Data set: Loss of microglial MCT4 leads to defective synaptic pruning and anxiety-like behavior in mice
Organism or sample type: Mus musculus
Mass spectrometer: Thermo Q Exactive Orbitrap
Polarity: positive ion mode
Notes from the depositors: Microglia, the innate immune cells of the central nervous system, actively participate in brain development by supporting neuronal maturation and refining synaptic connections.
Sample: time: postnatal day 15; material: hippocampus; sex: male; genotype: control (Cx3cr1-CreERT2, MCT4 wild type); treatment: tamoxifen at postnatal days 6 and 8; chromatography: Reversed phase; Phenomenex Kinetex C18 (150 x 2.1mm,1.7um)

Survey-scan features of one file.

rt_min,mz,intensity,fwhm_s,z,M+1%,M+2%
0.04,83.061,9.4e6,2,-,-,-
0.04,159.969,3.5e6,2,-,-,-
0.05,102.034,1.6e7,8,-,-,-
0.05,90.526,1.3e7,7,-,-,-
0.05,81.521,3.7e6,3,-,-,-
0.06,89.507,4.9e6,4,-,-,-
0.08,83.060,8.1e6,1,-,-,-
0.08,70.013,1.4e6,4,-,-,-
0.13,98.512,2.0e7,5,-,-,-
0.13,88.023,7.6e5,8,-,-,-
0.13,90.526,1.3e7,5,-,-,-
0.13,79.018,2.8e6,6,-,-,-
0.15,89.507,4.4e6,6,-,-,-
0.17,111.039,1.9e6,9,-,-,-
0.17,70.013,1.3e6,5,-,-,-
0.17,81.521,3.3e6,7,-,-,-
0.21,90.526,1.2e7,2,-,-,-
0.21,83.060,1.1e7,2,-,-,-
0.25,70.013,1.4e6,3,-,-,-
0.26,83.060,1.2e7,4,-,-,-
0.28,98.512,2.0e7,11,-,-,-
0.29,113.964,1.8e7,4,-,-,-
0.29,90.526,1.3e7,7,-,-,-
0.30,102.034,1.7e7,7,-,-,-
0.30,81.521,3.8e6,8,-,-,-
0.30,159.969,3.7e6,8,-,-,-
0.30,111.039,2.4e6,12,-,-,-
0.30,139.018,2.2e6,11,-,-,-
0.30,110.522,1.8e6,23,-,-,-
0.30,143.040,1.4e6,32,-,-,-
0.30,89.507,4.7e6,12,-,-,-
0.30,109.023,1.5e6,15,1,3,-
0.31,83.060,1.2e7,4,-,-,-
0.34,81.521,3.0e6,2,-,-,-
0.36,102.034,1.5e7,7,-,-,-
0.38,70.013,1.4e6,7,-,-,-
0.40,79.018,2.6e6,4,-,-,-
0.44,113.964,1.8e7,2,-,-,-
0.45,98.512,1.9e7,6,-,-,-
0.45,89.507,4.3e6,3,-,-,-
0.45,159.969,3.7e6,6,-,-,-
0.45,81.521,3.3e6,8,-,-,-
0.48,83.061,6.1e6,1,-,-,-
0.50,113.964,1.9e7,3,-,-,-
0.50,159.969,3.6e6,2,-,-,-
0.50,139.018,1.8e6,9,-,-,-
0.50,70.013,1.2e6,2,-,-,-
0.51,102.034,1.5e7,3,-,-,-
0.51,83.060,1.0e7,3,-,-,-
0.51,81.521,3.5e6,2,-,-,-
0.52,111.039,2.0e6,3,-,-,-
0.52,88.023,8.4e5,20,-,-,-
0.53,83.060,9.2e6,2,-,-,-
0.54,159.969,4.1e6,2,-,-,-
0.55,83.060,1.2e7,2,-,-,-
0.55,81.521,3.5e6,4,-,-,-
0.55,203.223,1.5e6,2,1,9,-
0.56,98.512,2.3e7,7,-,-,-
0.56,109.023,1.6e6,16,1,11,5
0.56,70.013,1.4e6,5,-,-,-
0.57,110.020,2.5e7,12,1,0,-
0.57,146.165,5.6e6,2,1,7,-
0.57,159.969,4.4e6,2,-,-,-
0.57,110.522,1.9e6,11,-,-,-
0.57,97.515,1.4e6,17,1,4,5
0.57,129.139,1.2e6,2,1,6,-
0.57,77.999,7.1e5,22,-,-,-
0.57,113.964,2.4e7,4,-,-,-
0.57,141.959,8.0e6,5,-,-,-
0.57,143.997,1.8e6,4,-,-,-
0.58,94.045,1.7e7,1,1,2,-
0.58,82.537,1.4e7,1,1,2,-
0.58,89.507,5.8e6,5,-,-,-
0.58,83.536,4.1e6,1,-,-,-
0.59,94.045,3.6e7,1,1,1,-
0.59,82.537,2.7e7,2,1,1,-
0.59,123.040,1.7e7,2,1,3,14
0.59,151.036,1.6e7,2,1,3,14
0.59,128.019,6.0e6,2,1,3,13
0.59,95.044,5.0e6,2,-,-,-
0.59,100.024,3.7e6,2,1,3,20
0.59,83.038,3.5e6,2,-,-,-
0.59,94.546,3.4e6,2,-,-,-
0.59,141.051,2.2e6,2,1,11,14
0.59,72.081,2.2e6,2,1,4,-
0.59,124.041,2.0e6,2,1,6,4
0.59,82.014,1.8e6,2,1,13,12
0.59,152.036,1.7e6,2,1,11,6
0.59,83.039,1.6e6,2,-,-,-
0.59,164.067,1.6e6,2,1,3,13
0.59,89.107,1.2e6,2,-,-,-
0.59,118.035,7.9e5,2,1,17,21
0.59,129.020,7.0e5,2,-,-,-
0.60,89.507,5.3e6,2,-,-,-
0.60,71.029,9.4e5,2,-,-,-
0.60,94.547,8.9e5,2,-,-,-
0.60,81.521,3.5e6,1,-,-,-
0.60,110.522,1.5e6,1,-,-,-
0.60,126.103,1.3e6,2,1,7,-
0.61,147.113,1.4e7,2,1,6,-
0.61,130.087,7.6e6,2,1,6,-
0.61,84.081,2.1e6,2,-,-,-
0.61,114.061,1.4e6,1,-,-,-
0.61,133.097,7.3e5,1,-,-,-
0.62,156.077,9.8e6,2,1,6,-
0.62,207.051,1.2e6,1,-,-,-
0.62,191.077,1.0e6,1,-,-,-
0.62,178.059,1.0e6,2,-,-,-
0.62,169.095,9.9e5,1,-,-,-
0.62,304.895,6.9e5,2,-,-,-
0.62,189.160,4.7e6,2,1,9,-
0.62,175.119,4.7e6,3,1,6,-
0.62,226.952,2.4e6,2,-,-,-
0.62,158.964,1.2e6,2,-,-,-
0.62,216.015,9.2e5,2,-,-,-
0.62,320.869,8.2e5,2,-,-,-
0.62,446.888,6.8e5,2,-,-,-
0.63,122.925,3.6e7,2,1,1,15
0.63,274.873,1.4e7,1,1,3,22
0.63,258.899,1.3e7,1,1,3,13
0.63,242.926,8.5e6,2,1,3,7
0.63,290.847,6.5e6,1,-,-,-
0.63,190.912,6.5e6,1,-,-,-
0.63,90.977,5.2e6,1,-,-,-
0.63,206.886,5.2e6,1,-,-,-
0.63,106.951,4.0e6,2,-,-,-
0.63,342.861,3.7e6,1,-,-,-
0.63,410.848,3.7e6,1,-,-,-
0.63,426.822,3.1e6,1,-,-,-
0.63,494.810,3.1e6,1,-,-,-
0.63,326.887,2.9e6,1,-,-,-
0.63,478.836,2.9e6,1,-,-,-
0.63,394.874,2.8e6,1,-,-,-
0.63,174.938,2.4e6,1,-,-,-
0.63,358.835,2.4e6,1,-,-,-
0.63,510.784,2.0e6,1,-,-,-
0.63,462.862,1.8e6,1,-,-,-
0.63,292.845,1.8e6,1,-,-,-
0.63,562.797,1.7e6,1,-,-,-
0.63,578.771,1.5e6,1,-,-,-
0.63,546.823,1.4e6,1,-,-,-
0.63,442.796,1.4e6,1,-,-,-
0.63,630.785,1.3e6,1,-,-,-
0.63,310.913,1.2e6,2,-,-,-
0.63,646.759,1.2e6,1,-,-,-
0.63,378.901,1.0e6,2,-,-,-
0.63,208.884,1.0e6,1,-,-,-
0.63,714.746,9.9e5,1,-,-,-
0.63,614.811,9.5e5,1,-,-,-
0.63,192.910,9.0e5,1,-,-,-
0.63,428.820,8.9e5,1,-,-,-
0.63,698.773,8.8e5,1,-,-,-
0.63,496.808,8.8e5,1,-,-,-
0.63,530.849,8.6e5,1,-,-,-
0.63,412.846,8.2e5,1,-,-,-
0.63,526.758,8.0e5,1,-,-,-
0.63,344.859,7.4e5,1,-,-,-
0.63,662.733,7.3e5,1,-,-,-
0.63,594.745,6.9e5,1,-,-,-
0.64,84.911,8.8e5,2,-,-,-
0.64,207.015,3.4e6,1,-,-,-
0.64,219.027,2.7e6,1,-,-,-
0.64,191.041,1.4e6,1,-,-,-
0.64,201.964,1.4e6,1,-,-,-
0.65,185.032,1.3e7,1,1,5,6
0.65,169.059,8.2e6,2,-,-,-
0.65,185.960,6.1e6,1,-,-,-
0.65,201.934,6.0e6,1,-,-,-
0.65,296.066,3.9e6,1,-,-,-
0.65,222.029,3.4e6,2,-,-,-
0.65,169.986,3.3e6,2,-,-,-
0.65,203.053,2.9e6,2,-,-,-
0.65,179.982,1.9e6,2,-,-,-
0.65,280.092,1.3e6,1,-,-,-
0.65,348.930,1.2e6,1,-,-,-
0.65,332.956,1.0e6,1,-,-,-
0.65,151.048,8.5e5,1,-,-,-
0.65,104.107,1.6e8,2,1,0,-
0.65,90.055,1.9e7,2,1,3,-
0.65,163.978,1.7e7,2,-,-,-
0.65,106.050,1.1e7,2,1,3,-
0.65,105.110,9.5e6,1,1,1,-
0.65,76.039,4.3e6,2,-,-,-
0.65,137.071,4.2e6,2,-,-,-
0.65,206.055,2.2e6,2,-,-,-
0.65,414.008,2.0e6,1,-,-,-
0.65,273.018,1.5e6,2,-,-,-
0.65,293.145,1.1e6,1,-,-,-
0.65,435.989,1.1e6,2,-,-,-
0.65,414.037,9.3e5,2,-,-,-
0.65,165.977,9.0e5,2,-,-,-
0.65,522.121,8.7e5,1,-,-,-
0.65,223.075,7.6e5,3,-,-,-
0.65,231.065,7.3e5,2,-,-,-
0.65,289.023,7.3e5,2,-,-,-
0.66,148.061,2.1e8,2,1,6,1
0.66,104.071,1.4e8,1,1,4,-
0.66,130.050,1.4e8,1,1,5,1
0.66,147.077,1.2e8,2,1,5,-
0.66,126.022,7.5e7,2,1,2,4
0.66,162.113,5.5e7,2,1,7,-
0.66,184.073,4.0e7,2,1,5,1
0.66,87.044,2.9e7,1,1,4,-
0.66,86.060,2.6e7,1,1,4,-
0.66,134.045,2.3e7,2,1,4,6
0.66,84.045,1.8e7,2,1,4,-
0.66,120.066,1.3e7,1,1,3,-
0.66,258.110,1.1e7,1,1,9,-
0.66,102.055,9.3e6,1,-,-,-
0.66,142.027,8.1e6,5,-,-,-
0.66,251.037,4.5e6,2,-,-,-
0.66,523.104,4.3e6,2,1,15,-
0.66,398.033,3.6e6,2,-,-,-
0.66,273.075,3.5e6,2,-,-,-
0.66,88.039,3.1e6,3,-,-,-
0.66,523.048,2.9e6,1,-,-,-
0.66,118.061,2.8e6,1,-,-,-
0.66,176.103,2.3e6,1,-,-,-
0.66,539.022,2.2e6,1,1,14,27
0.66,69.034,2.2e6,1,-,-,-
0.66,259.059,1.8e6,2,-,-,-
0.66,773.078,1.6e6,1,1,21,34
0.66,648.119,1.6e6,1,-,-,-
0.66,159.077,1.5e6,1,-,-,-
0.66,186.016,1.3e6,2,-,-,-
0.66,517.070,1.3e6,2,-,-,-
0.66,101.071,1.2e6,2,-,-,-
0.66,110.027,1.0e6,2,-,-,-
0.66,429.971,1.0e6,1,-,-,-
0.66,392.056,9.6e5,2,-,-,-
0.66,171.077,9.2e5,1,-,-,-
0.66,80.050,8.1e5,1,-,-,-
0.66,509.089,8.0e5,1,-,-,-
0.66,304.956,7.9e5,2,-,-,-
0.66,398.090,7.3e5,1,-,-,-
0.66,123.515,7.3e5,2,-,-,-
0.66,376.051,7.3e5,2,-,-,-
0.66,74.024,7.2e5,5,-,-,-
0.66,132.520,6.9e5,3,-,-,-
0.66,501.065,6.9e5,2,-,-,-
0.66,90.055,1.8e7,2,1,4,-
0.66,220.968,2.3e6,3,-,-,-
0.66,267.041,1.6e6,2,-,-,-
0.66,131.501,1.6e6,3,-,-,-
0.66,170.043,1.5e6,3,-,-,-
0.66,152.014,9.2e5,3,-,-,-
0.66,191.103,8.1e5,1,-,-,-
0.66,295.114,7.9e5,1,-,-,-
0.66,140.507,7.6e5,3,-,-,-
0.67,132.077,2.2e9,2,1,4,-
0.67,133.074,2.2e7,2,1,3,-
0.67,114.066,8.6e6,2,1,5,-
0.67,74.060,5.4e6,2,1,5,-
0.67,249.156,3.6e6,1,1,8,-
0.67,170.033,2.9e6,2,-,-,-
0.67,154.059,2.5e6,2,-,-,-
0.67,129.066,2.0e6,1,-,-,-
0.67,324.059,1.1e6,2,-,-,-
0.67,263.146,6.3e6,1,1,7,-
0.68,116.071,2.6e7,2,1,5,-
0.68,146.118,1.2e7,2,-,-,-
0.68,98.984,1.7e6,1,-,-,-
0.68,310.113,1.2e6,2,-,-,-
0.69,348.070,2.1e7,2,1,10,2
0.69,244.093,2.4e6,1,-,-,-
0.69,112.051,1.5e6,2,-,-,-
0.69,370.052,1.3e6,1,-,-,-
0.69,74.097,4.1e6,1,-,-,-
0.69,247.042,3.0e6,3,1,7,-
0.69,263.016,1.2e6,2,-,-,-
0.70,160.133,1.9e7,1,1,7,-
0.70,83.060,1.6e7,3,-,-,-
0.70,146.093,6.2e6,1,-,-,-
0.70,177.040,5.7e6,1,1,6,19
0.70,346.047,2.7e6,1,1,11,12
0.70,136.062,2.3e6,2,-,-,-
0.70,576.172,1.9e6,1,-,-,-
0.70,364.065,1.5e6,2,-,-,-
0.70,277.103,1.2e6,1,-,-,-
0.70,433.106,9.1e5,1,-,-,-
0.70,656.138,8.0e5,1,-,-,-
0.70,233.113,7.3e5,1,-,-,-
0.70,85.028,7.0e5,2,-,-,-
0.70,308.091,1.3e8,1,1,11,4
0.70,137.046,1.0e8,1,1,5,4
0.70,204.123,7.8e7,1,1,10,1
0.70,123.055,5.4e7,1,1,7,-
0.70,118.086,2.6e7,2,1,6,-
0.70,150.059,1.4e7,1,1,4,4
0.70,182.081,1.4e7,1,1,10,-
0.70,176.056,1.3e7,2,1,6,-
0.70,269.088,1.0e7,1,1,11,-
0.70,198.038,9.7e6,3,-,-,-
0.70,330.073,7.7e6,2,1,10,4
0.70,72.081,6.7e6,1,-,-,-
0.70,349.055,4.4e6,2,1,12,-
0.70,136.076,4.3e6,1,1,9,-
0.70,133.032,4.2e6,1,-,-,-
0.70,241.155,3.4e6,1,1,15,-
0.70,158.045,3.4e6,2,-,-,-
0.70,165.055,3.0e6,1,1,11,-
0.70,291.070,2.8e6,2,1,10,-
0.70,130.087,2.4e6,2,-,-,-
0.70,194.118,2.1e6,1,-,-,-
0.70,307.044,2.1e6,2,1,12,-
0.70,268.104,2.0e6,1,-,-,-
0.70,192.160,2.0e6,1,-,-,-
0.70,159.028,1.9e6,2,-,-,-
0.70,284.099,1.5e6,1,-,-,-
0.70,141.018,1.4e6,1,-,-,-
0.70,125.987,1.4e6,3,-,-,-
0.70,261.058,1.4e6,4,-,-,-
0.70,146.027,1.3e6,2,-,-,-
0.70,138.043,1.3e6,1,-,-,-
0.70,229.155,1.3e6,1,-,-,-
0.70,214.011,1.3e6,2,1,15,-
0.70,615.175,1.3e6,1,-,-,-
0.70,149.024,1.2e6,3,-,-,-
0.70,113.035,1.0e6,2,-,-,-
0.70,313.012,1.0e6,3,-,-,-
0.70,271.985,1.0e6,3,-,-,-
0.70,349.118,1.0e6,1,-,-,-
0.70,119.049,9.9e5,1,-,-,-
0.70,248.149,9.6e5,1,-,-,-
0.70,104.053,9.2e5,2,-,-,-
0.70,147.044,8.2e5,1,-,-,-
0.70,371.037,8.1e5,3,-,-,-
0.70,129.018,7.9e5,2,-,-,-
0.70,233.059,7.0e5,1,-,-,-
0.71,98.984,3.1e6,16,-,-,-
0.71,110.522,9.2e5,2,-,-,-
0.72,83.060,1.6e7,2,-,-,-
0.72,98.512,9.1e6,3,-,-,-
0.72,172.957,3.7e6,4,1,4,30
0.72,86.097,2.2e6,3,-,-,-
0.72,153.139,9.2e5,2,-,-,-
0.72,132.102,7.0e6,3,1,6,-
0.72,90.526,6.9e6,2,-,-,-
0.72,89.507,3.6e6,4,-,-,-
0.73,110.020,1.9e7,3,-,-,-
0.73,102.034,1.2e7,3,-,-,-
0.73,113.964,8.3e6,5,-,-,-
0.73,81.521,2.8e6,3,-,-,-
0.74,98.512,1.1e7,1,-,-,-
0.75,83.060,1.2e7,7,-,-,-
0.75,90.526,7.9e6,1,-,-,-
0.75,127.980,4.6e6,6,1,3,-
0.75,169.006,2.4e6,5,1,4,-
0.75,145.990,2.1e6,6,-,-,-
0.75,234.957,1.9e6,7,-,-,-
0.75,97.534,1.2e6,6,-,-,-
0.75,218.984,1.0e6,7,-,-,-
0.76,105.520,9.4e5,6,-,-,-
0.76,173.985,7.0e5,6,-,-,-
0.79,193.930,7.6e5,53,-,-,-
0.80,89.507,3.4e6,5,-,-,-
0.80,111.039,2.3e6,19,-,-,-
0.81,172.977,7.5e5,12,-,-,-
0.82,307.083,9.3e5,4,2,25,-
0.82,90.526,6.7e6,3,-,-,-
0.83,159.028,1.8e6,3,1,6,-
0.84,176.056,1.3e7,3,1,6,1
0.84,198.038,1.0e7,3,1,6,1
0.84,227.011,3.6e6,3,1,6,3
0.84,158.045,3.4e6,2,1,5,-
0.84,150.059,2.0e6,2,1,4,-
0.84,271.001,1.8e6,3,1,7,-
0.84,148.532,1.6e6,3,-,-,-
0.84,137.024,1.1e6,3,-,-,-
0.84,255.029,7.9e5,4,1,8,-
0.84,220.019,7.5e5,3,-,-,-
0.84,195.029,7.0e5,2,2,13,-
0.86,90.526,8.7e6,3,-,-,-
0.86,81.521,2.2e6,1,-,-,-
0.90,89.507,3.4e6,2,-,-,-
0.90,98.512,1.6e7,11,-,-,-
0.91,90.526,1.0e7,4,-,-,-
0.91,159.969,2.7e6,11,-,-,-
0.92,81.521,2.7e6,3,-,-,-
0.92,182.081,1.5e6,7,-,-,-
0.94,70.013,1.1e6,14,-,-,-
0.95,98.512,1.7e7,2,-,-,-
0.95,113.964,1.5e7,13,-,-,-
0.95,159.969,2.9e6,5,-,-,-
0.95,305.098,2.4e6,4,1,12,2
0.95,327.080,1.2e6,3,1,12,-
0.95,83.060,1.0e7,2,-,-,-
0.95,137.046,1.0e7,2,1,4,-
0.95,81.521,2.9e6,3,-,-,-
0.95,269.088,2.1e6,2,1,9,-
0.95,291.070,1.9e6,2,1,10,-
0.96,102.034,1.3e7,4,-,-,-
0.96,90.526,1.2e7,4,-,-,-
0.96,79.018,2.3e6,27,-,-,-
0.96,86.097,1.4e6,5,-,-,-
0.97,88.023,6.8e5,22,-,-,-
0.98,89.507,4.5e6,4,-,-,-
1.00,132.102,5.7e6,5,1,6,-
1.01,98.512,1.9e7,5,-,-,-
1.01,90.526,1.2e7,7,-,-,-
